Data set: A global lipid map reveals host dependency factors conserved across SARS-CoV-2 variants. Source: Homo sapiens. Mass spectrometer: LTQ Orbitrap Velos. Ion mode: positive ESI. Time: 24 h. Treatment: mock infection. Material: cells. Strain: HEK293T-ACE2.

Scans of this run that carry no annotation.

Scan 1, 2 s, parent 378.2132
m/z;RA
97.1080;118
98.9977;95
123.1279;130
157.0564;128
183.1273;130
262.3008;105
315.1566;207
318.1638;229
320.2975;136
332.2955;139
333.2367;147
342.2668;91
360.1376;999
361.1461;212

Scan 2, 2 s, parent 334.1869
m/z;RA
101.0589;265
111.0729;153
113.0495;190
115.1097;155
123.0851;157
139.0730;97
169.0077;137
171.1670;220
180.1819;99
274.1694;213
289.1246;158
299.1538;91
316.1835;999
317.1200;479

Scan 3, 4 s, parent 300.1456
m/z;RA
100.0932;166
128.1554;145
186.1033;168
196.1954;132
200.1876;163
212.0732;174
240.1750;345
243.0984;153
254.1882;163
255.1146;287
256.2156;160
264.1905;219
282.1530;999
283.1155;844

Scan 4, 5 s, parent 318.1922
m/z;RA
97.1122;148
99.1000;139
113.1374;132
157.1117;131
164.1753;135
169.0755;110
209.0412;125
243.0319;112
255.1439;105
258.2959;151
261.2215;96
283.1799;150
300.2001;907
301.0922;999

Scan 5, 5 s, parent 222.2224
m/z;RA
122.0587;260
123.0328;91
124.1210;58
140.0231;67
146.1205;80
152.1441;94
160.1153;106
162.1002;191
163.1907;131
164.1328;194
176.1701;77
180.2052;737
204.1830;999
205.1336;366

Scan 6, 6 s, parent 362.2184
m/z;RA
111.1217;102
232.2466;103
273.2878;101
287.1924;92
299.1519;270
302.2957;180
304.2804;138
317.3621;165
318.2499;92
326.2448;92
327.2896;214
343.3518;111
344.2433;999
345.1783;536

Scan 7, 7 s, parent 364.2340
m/z;RA
97.1199;99
113.1270;112
114.9971;251
123.1275;247
169.1412;317
251.1605;138
301.2641;206
304.2270;169
306.2646;127
307.1711;99
319.2292;125
345.3218;411
346.2466;999
347.2596;403

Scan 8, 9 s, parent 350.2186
m/z;RA
109.0806;50
171.0983;443
180.1601;45
202.2403;46
218.0755;347
248.2104;70
272.2115;68
276.1573;64
290.2616;151
292.1775;56
307.1014;70
314.1292;73
332.2494;999
333.1549;228

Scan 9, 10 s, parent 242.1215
m/z;RA
128.1476;200
138.1194;123
142.0984;221
154.1259;109
169.1009;147
170.1236;132
178.9564;121
182.1272;286
196.1855;268
197.2433;208
200.1154;112
206.1851;331
224.1038;999
225.2035;576

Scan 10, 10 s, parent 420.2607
m/z;RA
123.1517;116
171.1341;103
290.2588;103
341.3085;110
346.1469;101
357.1862;165
359.6719;119
360.3106;137
362.3315;157
375.2654;229
384.3821;114
392.2943;125
402.2742;999
403.1644;464

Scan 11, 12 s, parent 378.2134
m/z;RA
97.1112;137
99.1358;120
115.1203;84
123.0743;142
141.1422;121
157.0344;91
315.1217;265
318.1969;163
332.3879;100
333.3043;79
334.2002;81
342.3089;108
360.2668;999
361.2575;148

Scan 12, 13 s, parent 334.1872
m/z;RA
111.0944;148
113.0801;257
115.0818;161
123.0326;123
139.0704;105
167.0912;128
169.1245;225
171.0547;231
179.1522;108
271.0323;114
274.2109;344
275.0296;105
316.2010;999
317.1115;420

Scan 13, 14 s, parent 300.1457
m/z;RA
97.1333;85
165.0905;102
168.1810;104
186.1153;79
194.1436;98
239.2687;102
240.2314;199
243.2081;87
254.2733;92
255.1632;463
258.2007;97
268.2361;82
282.1442;999
283.1797;632

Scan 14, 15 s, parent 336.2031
m/z;RA
111.1392;65
123.0774;137
169.0671;129
204.1644;54
222.1042;146
248.2613;61
273.1186;137
276.3011;167
291.0602;58
294.2618;118
300.2566;138
301.2029;153
318.2087;999
319.1081;378

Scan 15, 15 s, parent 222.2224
m/z;RA
180.1746;8
204.1023;6
204.1390;13
222.2223;999

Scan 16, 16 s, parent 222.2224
m/z;RA
120.8488;44
122.1008;59
123.1279;52
126.1390;48
133.1389;68
162.1706;100
164.1312;63
165.0990;168
166.1721;209
177.2224;44
178.1380;85
180.1814;737
204.1538;999
205.1543;256

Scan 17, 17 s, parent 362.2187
m/z;RA
123.1275;120
163.1970;91
193.2144;115
232.1613;358
281.3091;115
285.2487;139
299.2361;322
317.2943;178
318.2232;106
326.3231;221
327.3357;96
343.3108;106
344.3041;999
345.1893;358

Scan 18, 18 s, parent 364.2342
m/z;RA
109.0383;106
123.0656;184
169.0277;213
248.1889;110
251.1501;180
277.1707;102
301.1732;164
304.2724;143
306.2059;108
318.2638;95
329.1772;86
345.2633;243
346.1998;999
347.0986;328

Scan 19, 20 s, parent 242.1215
m/z;RA
106.0661;8
142.0863;11
163.1114;6
185.0826;5
207.1389;9
224.1282;9
224.1656;11
225.1141;7
226.8155;5
242.1214;999

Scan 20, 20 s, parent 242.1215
m/z;RA
123.1577;87
125.8998;88
128.1698;94
142.0872;251
150.0246;100
168.9998;165
184.1902;178
196.1656;242
200.1351;163
206.1761;117
207.0317;163
210.1436;110
224.0786;999
225.0835;188

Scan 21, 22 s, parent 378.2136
m/z;RA
97.1049;173
109.1430;115
113.0611;73
115.1021;107
123.0604;161
125.0640;86
183.2016;76
290.2531;71
297.1526;80
315.2006;85
318.1912;283
332.2252;122
360.1764;999
361.2264;211

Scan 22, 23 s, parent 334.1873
m/z;RA
113.1065;149
115.0564;150
131.0334;118
141.1506;118
149.0536;149
167.1713;247
169.1154;246
171.1614;162
235.0804;132
274.2436;350
289.1768;122
298.3058;121
316.2128;999
317.1725;493

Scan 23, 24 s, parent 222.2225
m/z;RA
125.0571;110
134.0999;91
148.0690;174
162.1539;168
163.0913;100
164.0446;139
166.0851;164
176.2148;169
180.1063;999
181.0407;96
194.1158;99
204.1706;993
205.2278;380
207.1561;104

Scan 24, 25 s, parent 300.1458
m/z;RA
152.1474;86
155.1053;71
168.1210;138
181.1884;84
212.1949;112
238.9825;71
240.1317;147
242.2904;176
254.1879;271
255.2112;337
264.3174;107
265.1675;77
282.1246;999
283.2184;574

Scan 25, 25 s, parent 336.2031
m/z;RA
96.9728;72
113.0813;66
123.0972;157
164.1736;81
169.1447;86
237.1297;68
276.2210;215
278.2800;131
279.1603;84
290.3185;73
300.3058;209
301.2181;96
318.1763;999
319.2845;136

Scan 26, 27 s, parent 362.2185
m/z;RA
113.1187;191
123.1291;215
137.0158;214
274.1420;172
288.2578;163
299.2369;237
302.1212;359
316.2708;231
317.2477;382
320.2141;219
327.0532;221
343.3126;312
344.2803;999
345.1956;854

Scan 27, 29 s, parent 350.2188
m/z;RA
109.1016;46
115.0940;175
123.0799;68
133.1046;78
143.0887;123
164.1069;57
171.1206;999
304.1888;42
324.9819;47
332.1878;68
332.2239;147
332.2609;60
345.3371;47
346.0747;59

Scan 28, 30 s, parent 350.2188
m/z;RA
123.1077;83
143.0523;106
171.1581;711
218.0696;589
220.1467;105
287.2741;105
289.2900;85
290.1504;169
292.3445;78
293.2404;103
304.2881;169
314.2722;88
332.1973;999
333.2564;204

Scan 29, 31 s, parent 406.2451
m/z;RA
97.0330;67
137.0815;75
139.1224;70
157.1550;67
276.1809;188
325.2447;83
343.1707;84
346.3182;225
348.1924;195
349.2411;98
360.3949;68
361.1998;87
388.1874;999
389.2262;274

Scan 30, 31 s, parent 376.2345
m/z;RA
115.1239;102
139.1142;256
181.1307;88
238.1067;93
246.2539;161
271.2183;102
313.1912;285
316.2103;350
318.2331;168
331.3422;202
334.2660;140
341.3340;99
358.2977;999
359.3028;325
